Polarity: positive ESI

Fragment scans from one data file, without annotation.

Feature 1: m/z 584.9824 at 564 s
ms2 = [(191.040, 100), (231.032, 4), (273.043, 9), (295.025, 31)]

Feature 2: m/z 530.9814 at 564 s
ms2 = [(285.093, 6), (405.135, 100)]

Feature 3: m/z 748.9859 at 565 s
ms2 = [(104.992, 78), (134.019, 11), (186.995, 100), (244.943, 27), (268.998, 66), (298.024, 19), (326.946, 63), (366.939, 8), (408.949, 68), (448.942, 18), (490.953, 40), (530.945, 19), (572.955, 8), (612.947, 6)]

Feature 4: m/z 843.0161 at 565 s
ms2 = [(316.119, 7), (317.124, 7), (339.250, 5), (340.254, 6), (344.111, 5), (347.139, 56), (348.142, 100), (375.133, 8), (376.137, 13), (408.163, 11), (556.178, 5), (560.210, 15), (588.205, 11), (620.230, 13)]

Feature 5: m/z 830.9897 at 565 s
ms2 = [(337.234, 10), (339.250, 8), (617.474, 100)]

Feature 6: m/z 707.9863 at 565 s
ms2 = [(138.052, 8), (182.042, 4), (213.085, 7), (257.074, 4), (283.090, 6), (459.168, 4), (517.175, 100)]

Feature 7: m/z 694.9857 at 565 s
ms2 = [(104.992, 26), (186.995, 100), (268.998, 80)]

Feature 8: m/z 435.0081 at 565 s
ms2 = [(124.037, 4), (143.031, 29), (244.079, 44), (364.121, 100)]

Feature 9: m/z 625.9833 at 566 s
ms2 = [(181.097, 6), (193.097, 100), (287.138, 5), (299.138, 12), (451.207, 4), (461.189, 4), (479.203, 3), (479.229, 39)]

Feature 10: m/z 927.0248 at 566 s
ms2 = [(184.073, 4), (235.061, 41), (255.112, 13), (256.116, 6), (272.110, 4), (299.139, 66), (300.142, 100), (326.124, 4), (327.132, 14), (328.137, 6), (362.973, 46), (412.155, 5), (559.324, 5), (634.353, 21)]

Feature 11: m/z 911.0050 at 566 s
ms2 = [(315.066, 9), (514.100, 3), (629.125, 100)]

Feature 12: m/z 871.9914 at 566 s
ms2 = [(126.022, 24), (251.036, 100)]

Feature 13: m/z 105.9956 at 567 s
ms2 = [(104.070, 14), (104.107, 100)]

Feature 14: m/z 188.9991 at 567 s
ms2 = [(119.049, 19), (134.027, 10), (161.038, 8), (178.065, 20), (178.086, 44), (178.122, 100), (178.159, 7)]

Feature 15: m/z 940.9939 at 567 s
ms2 = [(154.021, 100), (186.995, 4), (236.024, 23), (258.006, 5), (268.998, 7), (276.016, 4), (318.027, 76), (340.009, 16), (340.045, 4), (422.012, 8)]

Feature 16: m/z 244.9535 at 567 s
ms2 = [(104.992, 100)]

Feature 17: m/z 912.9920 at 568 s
ms2 = [(315.080, 11), (337.062, 100)]

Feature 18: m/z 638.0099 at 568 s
ms2 = [(86.096, 6), (112.075, 60), (164.107, 7), (229.085, 66), (314.174, 100)]

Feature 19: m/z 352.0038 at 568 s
ms2 = [(82.066, 48), (177.957, 45), (304.324, 46), (304.341, 45), (307.165, 100), (313.804, 44)]

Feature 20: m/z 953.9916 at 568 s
ms2 = [(337.048, 10), (651.108, 100)]

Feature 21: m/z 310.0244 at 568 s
ms2 = [(104.992, 28), (147.003, 100)]

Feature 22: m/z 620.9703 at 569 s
ms2 = [(269.128, 4), (297.123, 24), (337.273, 7), (387.157, 4), (432.191, 4), (450.202, 79), (460.186, 100), (478.196, 69)]

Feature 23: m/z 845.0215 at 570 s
ms2 = [(287.055, 14), (305.065, 13), (331.044, 100), (349.055, 10), (372.071, 4)]

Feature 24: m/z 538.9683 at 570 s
ms2 = [(132.003, 5), (163.975, 9), (165.991, 4), (174.014, 4), (197.963, 11), (244.020, 9), (261.045, 23), (275.007, 20), (284.995, 100), (293.018, 8), (414.037, 42)]

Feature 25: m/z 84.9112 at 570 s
ms2 = [(84.044, 47), (84.081, 100)]

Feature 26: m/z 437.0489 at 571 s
ms2 = [(249.061, 100)]

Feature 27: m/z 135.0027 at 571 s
ms2 = [(86.096, 4), (90.037, 4), (104.049, 22), (132.044, 100)]

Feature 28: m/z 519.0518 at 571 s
ms2 = [(174.091, 12), (228.123, 4), (240.123, 13), (401.207, 100)]

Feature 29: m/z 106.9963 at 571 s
ms2 = [(104.107, 100)]

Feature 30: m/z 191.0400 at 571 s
ms2 = [(98.975, 98), (116.986, 100), (134.996, 82), (140.002, 14), (153.007, 14), (158.012, 18), (181.097, 4)]

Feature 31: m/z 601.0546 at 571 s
ms2 = [(353.026, 100), (371.036, 11)]

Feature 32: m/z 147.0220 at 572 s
ms2 = [(84.081, 88), (124.112, 12), (142.086, 4), (142.123, 100)]

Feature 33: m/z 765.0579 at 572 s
ms2 = [(136.940, 17), (165.967, 100), (234.917, 13), (263.943, 24)]

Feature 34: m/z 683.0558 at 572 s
ms2 = [(315.066, 100)]

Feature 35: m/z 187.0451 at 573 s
ms2 = [(177.061, 100)]

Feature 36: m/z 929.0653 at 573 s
ms2 = [(104.992, 72), (186.995, 100), (268.998, 81), (270.001, 3), (284.936, 4), (366.938, 4), (448.942, 5)]

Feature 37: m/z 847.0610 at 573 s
ms2 = [(287.054, 12), (305.065, 11), (331.044, 100), (349.054, 10), (372.070, 5)]

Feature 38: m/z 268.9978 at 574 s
ms2 = [(84.081, 4), (117.913, 3), (147.113, 25), (181.133, 17), (199.144, 14), (199.902, 3), (244.165, 100)]

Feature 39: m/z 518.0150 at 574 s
ms2 = [(154.021, 100), (236.023, 11), (318.026, 4)]

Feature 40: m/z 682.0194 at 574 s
ms2 = [(159.998, 4), (177.024, 100), (199.006, 4), (217.017, 20), (281.009, 9)]

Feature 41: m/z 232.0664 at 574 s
ms2 = [(157.026, 15), (216.014, 100), (216.099, 7)]

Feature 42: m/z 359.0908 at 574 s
ms2 = [(120.003, 5), (150.014, 100)]

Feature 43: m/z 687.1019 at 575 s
ms2 = [(125.021, 15), (147.003, 38), (184.094, 86), (229.006, 49), (311.008, 100)]

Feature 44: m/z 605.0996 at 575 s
ms2 = [(86.096, 4), (104.107, 57), (184.073, 100), (271.227, 3), (436.282, 11), (454.293, 20)]

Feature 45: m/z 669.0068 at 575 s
ms2 = [(207.988, 100), (305.965, 5)]

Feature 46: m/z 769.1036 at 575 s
ms2 = [(154.021, 100), (236.024, 21), (258.006, 5), (276.016, 5), (318.027, 40), (340.009, 8)]

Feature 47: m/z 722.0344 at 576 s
ms2 = [(191.040, 100), (213.022, 4), (231.033, 6), (359.091, 5), (381.073, 14)]

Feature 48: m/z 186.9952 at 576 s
ms2 = [(154.050, 100), (177.066, 4)]

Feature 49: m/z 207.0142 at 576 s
ms2 = [(80.948, 4), (123.053, 5), (151.048, 16), (169.058, 9), (179.042, 6), (197.053, 100), (197.092, 5), (197.128, 4)]

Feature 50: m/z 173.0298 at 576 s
ms2 = [(105.043, 10), (164.117, 100)]

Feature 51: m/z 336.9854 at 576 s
ms2 = [(120.966, 4), (136.940, 100)]

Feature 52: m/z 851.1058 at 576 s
ms2 = [(190.086, 6), (195.065, 20), (214.110, 9), (365.185, 4), (381.180, 33), (395.196, 8), (396.203, 13), (397.211, 16), (413.206, 20), (577.254, 6), (593.249, 14), (607.264, 59), (608.272, 100), (625.274, 52)]

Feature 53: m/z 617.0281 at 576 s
ms2 = [(199.069, 5), (415.143, 4), (473.148, 100)]

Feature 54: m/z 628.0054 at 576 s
ms2 = [(123.007, 7), (154.021, 100)]

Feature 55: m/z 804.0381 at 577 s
ms2 = [(112.896, 100), (136.940, 61), (207.988, 4), (210.873, 52), (234.917, 57), (308.850, 42)]

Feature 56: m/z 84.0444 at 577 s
ms2 = [(75.964, 100)]

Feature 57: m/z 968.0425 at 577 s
ms2 = [(528.044, 6), (546.055, 13), (661.081, 100), (662.084, 23)]

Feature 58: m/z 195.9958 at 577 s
ms2 = [(113.107, 3), (148.039, 12), (166.050, 100), (184.061, 37), (184.181, 9)]

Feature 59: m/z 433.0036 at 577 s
ms2 = [(214.006, 100)]

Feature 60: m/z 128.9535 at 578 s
ms2 = [(83.060, 9), (124.087, 100)]

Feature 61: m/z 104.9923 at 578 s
ms2 = [(86.060, 28), (95.049, 28), (103.054, 100), (103.086, 4)]

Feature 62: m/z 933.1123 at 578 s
ms2 = [(150.014, 100), (186.995, 4), (232.017, 23), (253.999, 5), (268.998, 6), (272.009, 5), (314.020, 81), (336.002, 17), (418.005, 8)]

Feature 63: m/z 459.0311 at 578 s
ms2 = [(371.196, 100), (371.239, 5), (371.390, 5)]

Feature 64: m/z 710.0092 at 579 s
ms2 = [(104.992, 100), (105.996, 21), (106.997, 21), (108.000, 3), (186.995, 48), (187.999, 26), (189.000, 21), (190.003, 10)]

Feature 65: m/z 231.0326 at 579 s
ms2 = [(215.094, 20), (215.103, 3), (215.139, 100)]

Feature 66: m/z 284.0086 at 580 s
ms2 = [(104.107, 100), (105.110, 19), (106.111, 16), (106.114, 6), (186.078, 4), (260.114, 41)]

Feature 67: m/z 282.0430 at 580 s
ms2 = [(239.063, 38), (257.074, 100)]

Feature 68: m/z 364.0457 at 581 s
ms2 = [(80.948, 13), (82.945, 11), (179.090, 17), (197.101, 31), (219.083, 100), (317.056, 5)]

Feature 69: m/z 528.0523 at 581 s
ms2 = [(165.966, 6), (207.988, 100)]

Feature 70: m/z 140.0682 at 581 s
ms2 = [(82.500, 10), (96.701, 9), (97.213, 27), (135.003, 100), (135.055, 18), (135.092, 17)]

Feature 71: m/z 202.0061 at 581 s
ms2 = [(84.081, 19), (106.904, 9), (126.091, 100), (143.118, 10), (147.931, 10), (189.066, 9), (189.123, 22), (189.132, 24)]

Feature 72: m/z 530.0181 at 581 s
ms2 = [(214.006, 65), (214.056, 7), (405.023, 100), (405.072, 16)]

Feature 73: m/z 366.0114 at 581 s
ms2 = [(264.268, 5), (265.252, 3), (270.279, 7), (282.278, 55), (300.289, 66), (318.299, 100)]

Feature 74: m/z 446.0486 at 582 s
ms2 = [(120.003, 100), (202.006, 11), (284.009, 5)]

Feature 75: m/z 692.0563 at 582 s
ms2 = [(279.056, 100)]

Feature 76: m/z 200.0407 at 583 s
ms2 = [(104.992, 100), (105.996, 13), (106.996, 98)]

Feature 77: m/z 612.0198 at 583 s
ms2 = [(203.070, 19), (288.159, 100), (464.190, 4)]

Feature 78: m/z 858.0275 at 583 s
ms2 = [(104.992, 71), (186.995, 100), (244.943, 8), (268.998, 88), (298.024, 7), (326.946, 26), (408.949, 34), (448.942, 27), (490.953, 31), (530.945, 49), (572.955, 10), (594.937, 25), (612.947, 31), (676.939, 20)]

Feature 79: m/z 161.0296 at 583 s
ms2 = [(114.066, 100)]

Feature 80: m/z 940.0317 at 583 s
ms2 = [(353.026, 12), (512.066, 4), (530.078, 4), (645.103, 100)]

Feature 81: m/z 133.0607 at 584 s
ms2 = [(84.081, 100), (130.086, 33)]

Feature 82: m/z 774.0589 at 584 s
ms2 = [(192.024, 17), (383.041, 4), (405.022, 100), (574.057, 16)]

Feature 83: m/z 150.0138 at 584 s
ms2 = [(86.060, 42), (114.068, 8), (121.966, 100), (144.982, 9)]

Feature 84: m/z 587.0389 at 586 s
ms2 = [(191.040, 100), (231.032, 3)]

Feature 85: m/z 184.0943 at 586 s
ms2 = [(112.076, 100), (116.070, 5), (129.102, 6), (175.108, 18)]

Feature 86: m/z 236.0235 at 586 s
ms2 = [(84.081, 15), (156.102, 100), (173.128, 16), (219.133, 42)]

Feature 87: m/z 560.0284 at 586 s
ms2 = [(123.118, 4), (153.866, 5), (170.052, 4), (281.336, 4), (421.108, 100)]

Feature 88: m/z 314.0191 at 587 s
ms2 = [(245.115, 4), (263.106, 4), (290.102, 100), (290.121, 64), (290.221, 4)]

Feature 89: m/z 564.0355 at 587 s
ms2 = [(243.065, 5), (261.075, 3), (287.054, 24), (305.065, 23), (328.081, 3), (331.044, 100), (349.054, 10), (372.070, 4)]

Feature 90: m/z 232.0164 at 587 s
ms2 = [(136.048, 100), (216.014, 7)]

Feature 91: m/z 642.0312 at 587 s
ms2 = [(115.042, 100), (247.083, 11)]
